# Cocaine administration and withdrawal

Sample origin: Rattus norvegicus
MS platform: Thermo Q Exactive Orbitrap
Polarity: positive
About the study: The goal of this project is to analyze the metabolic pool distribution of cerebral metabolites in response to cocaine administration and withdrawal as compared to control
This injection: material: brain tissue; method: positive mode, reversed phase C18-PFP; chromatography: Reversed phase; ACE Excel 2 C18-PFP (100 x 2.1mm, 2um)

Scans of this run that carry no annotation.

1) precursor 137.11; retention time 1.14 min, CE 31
m/e: 64.38 65.16 73.10 81.11 89.24 90.10 91.15 93.20 94.18 95.16 100.46 101.18 107.08 108.06 109.10 110.07 119.01 137.06
Relative intensity: 16 66 17 42 15 48 19 18 15 83 29 14 9 92 24 29 678 999

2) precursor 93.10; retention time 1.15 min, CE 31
m/e: 57.11 75.04
Relative intensity: 113 999

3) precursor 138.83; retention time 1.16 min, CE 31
m/e: 69.14 81.15 82.18 83.15 93.11 94.21 95.10 96.09 97.19 101.13 110.06 111.15 120.09 121.08 122.12 139.09
Relative intensity: 19 88 23 128 65 19 112 47 67 38 123 130 66 999 13 13

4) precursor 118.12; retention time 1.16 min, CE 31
m/e: 72.12 100.08
Relative intensity: 999 10

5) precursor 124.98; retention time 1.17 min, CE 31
m/e: 55.18 57.18 58.14 67.44 68.14 69.13 79.14 80.06 81.16 82.17 83.23 93.11 95.00 96.24 97.15 98.20 106.03 107.09 108.15 125.22
Relative intensity: 12 17 11 57 91 100 51 14 297 147 117 16 41 153 320 41 142 999 69 99

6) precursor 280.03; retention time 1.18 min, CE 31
m/e: 234.08 262.12
Relative intensity: 10 999

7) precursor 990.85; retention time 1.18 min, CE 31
m/e: 323.84 349.19 486.20 486.89 492.45 665.86 763.28 810.75 826.20 832.49 908.03 933.52 961.28 971.89
Relative intensity: 433 365 764 202 399 630 399 884 612 171 730 213 271 999

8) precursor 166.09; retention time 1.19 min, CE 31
m/e: 120.12 124.13 131.12 138.14 148.98 150.11 166.15
Relative intensity: 26 24 19 11 999 13 13

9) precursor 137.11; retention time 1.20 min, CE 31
m/e: 57.15 65.05 67.18 72.21 73.22 79.27 81.18 82.29 83.10 89.18 90.20 91.20 93.16 94.08 95.14 96.23 99.11 100.17 101.14 107.03 108.10 109.12 110.10 114.14 118.15 119.11 120.06 121.00 122.23 133.28 137.06
Relative intensity: 35 19 17 30 16 24 774 11 10 44 135 116 193 43 899 45 26 420 97 74 117 311 53 13 173 676 25 21 17 17 999

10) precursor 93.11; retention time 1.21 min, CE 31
m/e: 57.11 75.05
Relative intensity: 84 999

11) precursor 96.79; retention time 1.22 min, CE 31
m/e: 55.12 67.19 69.16 78.04 79.12 81.07 97.04
Relative intensity: 343 16 911 28 999 40 73

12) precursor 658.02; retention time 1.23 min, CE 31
m/e: 234.27 316.04 467.44 474.21 494.46 495.20 568.38 571.50 575.49 576.46 591.68 609.76 613.49 624.57 637.64 639.42 640.65 650.20
Relative intensity: 70 384 268 112 126 122 321 167 39 70 999 431 129 39 229 172 137 449

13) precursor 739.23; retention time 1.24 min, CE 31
m/e: 271.09 362.44 398.13 415.08 432.72 475.37 487.75 559.44 637.78 641.85 648.93 649.56 684.12 695.30 704.20 707.93 721.48 723.08
Relative intensity: 357 414 144 577 175 436 353 299 215 239 145 814 282 999 260 227 339 194

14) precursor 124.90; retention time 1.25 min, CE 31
m/e: 57.11 68.02 69.16 79.15 81.15 82.15 83.09 96.22 97.07 107.02 108.16 125.21
Relative intensity: 13 30 40 16 55 54 15 43 77 999 53 22

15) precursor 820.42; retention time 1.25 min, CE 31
m/e: 324.87 408.42 410.00 410.84 486.83 504.32 513.57 546.01 568.53 591.97 593.13 596.60 648.82 650.18 677.15 718.32 728.45 730.24 738.80 744.73 759.25 770.55 771.54 785.52 803.79 810.76
Relative intensity: 287 252 202 152 100 145 109 77 33 68 110 43 612 48 394 44 211 290 383 149 371 999 119 120 125 122

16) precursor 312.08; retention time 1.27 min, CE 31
m/e: 276.14 294.13
Relative intensity: 52 999

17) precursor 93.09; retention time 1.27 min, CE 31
m/e: 57.08 75.04
Relative intensity: 112 999

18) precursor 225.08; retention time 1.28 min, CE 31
m/e: 208.02
Relative intensity: 999

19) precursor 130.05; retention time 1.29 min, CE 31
m/e: 84.07 85.13 102.16 130.07
Relative intensity: 999 11 23 13

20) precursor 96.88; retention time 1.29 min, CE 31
m/e: 55.13 67.03 69.17 79.14 97.08
Relative intensity: 210 71 999 918 65

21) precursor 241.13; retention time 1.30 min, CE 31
m/e: 70.21 84.10 85.18 98.17 100.15 116.11 126.16 128.11 129.19 144.15 152.21 158.17 168.07 196.08 197.07 213.19 214.05 222.17 223.09 224.10 241.20
Relative intensity: 13 203 17 40 15 13 17 295 22 180 20 21 42 999 107 47 10 17 32 18 51

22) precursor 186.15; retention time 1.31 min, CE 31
m/e: 139.31 140.16 168.34 169.12 170.10
Relative intensity: 20 243 88 999 17

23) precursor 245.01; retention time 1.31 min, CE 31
m/e: 113.18
Relative intensity: 999

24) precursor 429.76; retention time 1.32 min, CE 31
m/e: 130.00 140.46 185.97 214.96 235.31 256.29 258.27 258.99 267.25 276.23 283.10 298.10 301.30 315.96 337.86 341.12 342.22 353.22 354.14 358.81 366.37 369.87 371.37 372.19 377.20 384.26 385.13 387.09 388.22 389.52 401.35 408.14 411.28 412.20 413.15 421.99
Relative intensity: 30 28 341 42 56 34 45 42 43 26 58 52 55 53 43 999 93 350 30 123 79 65 55 34 28 35 83 30 38 29 42 26 58 425 270 36

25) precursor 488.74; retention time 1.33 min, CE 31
m/e: 149.14 164.16 165.14 181.30 222.47 231.12 244.96 326.17 326.99 341.40 354.25 355.21 356.12 357.47 359.03 367.10 376.00 389.99 398.10 401.15 414.97 429.10 435.34 452.14 453.12 454.14 467.74 469.42 470.12 471.15 472.21 477.60 478.62
Relative intensity: 22 999 80 20 13 19 461 217 49 38 16 15 21 10 15 12 20 23 13 16 23 15 10 13 31 16 14 68 258 127 63 20 39

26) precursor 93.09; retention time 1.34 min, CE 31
m/e: 57.16 75.05
Relative intensity: 115 999

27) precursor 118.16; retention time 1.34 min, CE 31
m/e: 58.08 72.12 76.12 100.12
Relative intensity: 17 297 24 999

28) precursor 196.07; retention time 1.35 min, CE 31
m/e: 150.14 163.98 178.03 179.03 196.03
Relative intensity: 20 52 999 57 288

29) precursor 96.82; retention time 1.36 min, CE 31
m/e: 55.17 67.14 69.01 79.08 97.13
Relative intensity: 175 23 844 999 15

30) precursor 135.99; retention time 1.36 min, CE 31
m/e: 89.16 93.10 107.14 112.61 118.99
Relative intensity: 47 13 52 12 999

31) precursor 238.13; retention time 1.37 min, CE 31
m/e: 178.05 192.14 193.43 194.10 195.17 202.10 220.14 221.07
Relative intensity: 41 71 17 205 22 22 999 87

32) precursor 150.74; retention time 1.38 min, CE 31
m/e: 89.15 91.03 93.07 94.01 95.17 103.21 104.16 105.20 107.09 108.06 109.11 114.22 121.17 122.10 123.11 132.00 133.08 134.11
Relative intensity: 71 14 92 12 23 11 125 30 999 18 231 16 12 190 489 497 740 47

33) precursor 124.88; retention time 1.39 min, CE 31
m/e: 55.17 57.15 58.15 68.11 69.20 79.18 81.12 82.19 83.12 95.13 96.15 97.12 98.25 106.26 107.05 108.20 125.16
Relative intensity: 13 32 13 70 205 36 173 123 33 20 102 259 17 73 999 55 90

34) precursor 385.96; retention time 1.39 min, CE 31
m/e: 134.06 137.08 232.06 250.03
Relative intensity: 73 20 26 999

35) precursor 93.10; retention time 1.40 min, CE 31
m/e: 57.10 75.03
Relative intensity: 106 999

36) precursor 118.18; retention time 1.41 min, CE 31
m/e: 72.13 100.06
Relative intensity: 999 94

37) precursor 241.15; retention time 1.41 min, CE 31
m/e: 70.18 84.13 85.24 98.19 100.19 116.22 126.06 128.14 129.11 144.16 145.16 150.10 152.18 158.20 168.18 179.36 196.12 197.22 213.16 222.10 223.12 224.16 241.15
Relative intensity: 13 220 23 31 15 11 24 276 22 173 14 29 19 20 56 14 999 97 62 39 55 17 58

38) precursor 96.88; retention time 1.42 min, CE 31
m/e: 55.22 67.22 68.51 69.22 79.07 81.22 97.03
Relative intensity: 330 50 64 999 776 58 134

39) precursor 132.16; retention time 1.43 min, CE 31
m/e: 86.17
Relative intensity: 999

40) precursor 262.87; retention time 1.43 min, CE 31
m/e: 86.23 132.14 158.13 173.02 184.97 186.48 187.12 213.03 216.15 217.08 218.40 230.91 235.07 244.02 245.01 248.92
Relative intensity: 45 999 10 97 12 15 77 22 20 24 11 259 13 42 52 23
